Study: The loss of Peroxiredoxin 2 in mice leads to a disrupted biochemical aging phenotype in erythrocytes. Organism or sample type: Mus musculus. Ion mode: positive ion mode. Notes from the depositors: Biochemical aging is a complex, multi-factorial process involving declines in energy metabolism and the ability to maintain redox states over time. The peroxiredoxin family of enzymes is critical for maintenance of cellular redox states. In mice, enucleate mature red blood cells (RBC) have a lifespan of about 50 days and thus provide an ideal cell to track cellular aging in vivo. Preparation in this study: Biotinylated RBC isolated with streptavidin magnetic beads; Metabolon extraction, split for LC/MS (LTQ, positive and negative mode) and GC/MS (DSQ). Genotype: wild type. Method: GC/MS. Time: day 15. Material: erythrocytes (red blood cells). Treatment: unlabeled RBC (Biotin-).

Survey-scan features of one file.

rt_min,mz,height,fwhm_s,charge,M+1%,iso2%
14.05,205.0,6.9e4,2,-,-,-
14.05,249.1,8.4e4,1,-,-,-
14.06,341.0,2.3e5,7,-,-,-
14.06,206.0,1.7e5,2,-,-,-
14.07,343.1,9.9e4,1,1,36,-
14.07,429.5,7.0e4,2,-,-,-
14.07,95.7,6.8e4,2,-,-,-
14.07,148.4,6.6e4,1,-,-,-
14.08,283.3,1.1e5,3,-,-,-
14.08,355.2,1.1e5,5,-,-,-
14.08,192.1,6.2e4,2,-,-,-
14.10,72.3,1.1e5,3,-,-,-
14.10,298.8,6.5e4,2,-,-,-
14.10,131.1,6.2e4,2,-,-,-
14.11,220.9,8.8e4,1,-,-,-
14.11,71.2,6.4e4,1,-,-,-
14.12,205.2,1.2e5,1,-,-,-
14.12,96.4,8.6e4,1,-,-,-
14.13,204.7,7.6e4,2,-,-,-
14.13,75.4,7.4e4,4,-,-,-
14.13,414.9,6.3e4,2,-,-,-
14.13,194.0,7.2e4,1,-,-,-
14.14,119.1,7.2e4,1,-,-,-
14.14,280.3,1.2e5,3,-,-,-
14.15,146.2,1.2e5,2,-,-,-
14.15,205.9,1.1e5,6,-,-,-
14.15,342.1,1.1e5,2,-,-,-
14.15,429.1,1.3e5,7,-,-,-
14.15,132.8,9.8e4,1,-,-,-
14.15,59.1,6.6e4,1,-,-,-
14.16,205.0,8.9e4,3,-,-,-
14.16,190.3,8.4e4,2,-,-,-
14.16,283.8,6.6e4,2,-,-,-
14.17,268.1,7.9e4,2,-,-,-
14.18,269.1,6.8e4,1,-,-,-
14.18,204.5,6.2e4,1,-,-,-
14.18,341.5,1.6e5,1,-,-,-
14.18,325.0,1.1e5,8,-,-,-
14.19,280.0,7.4e4,1,-,-,-
14.19,149.3,6.4e4,2,-,-,-
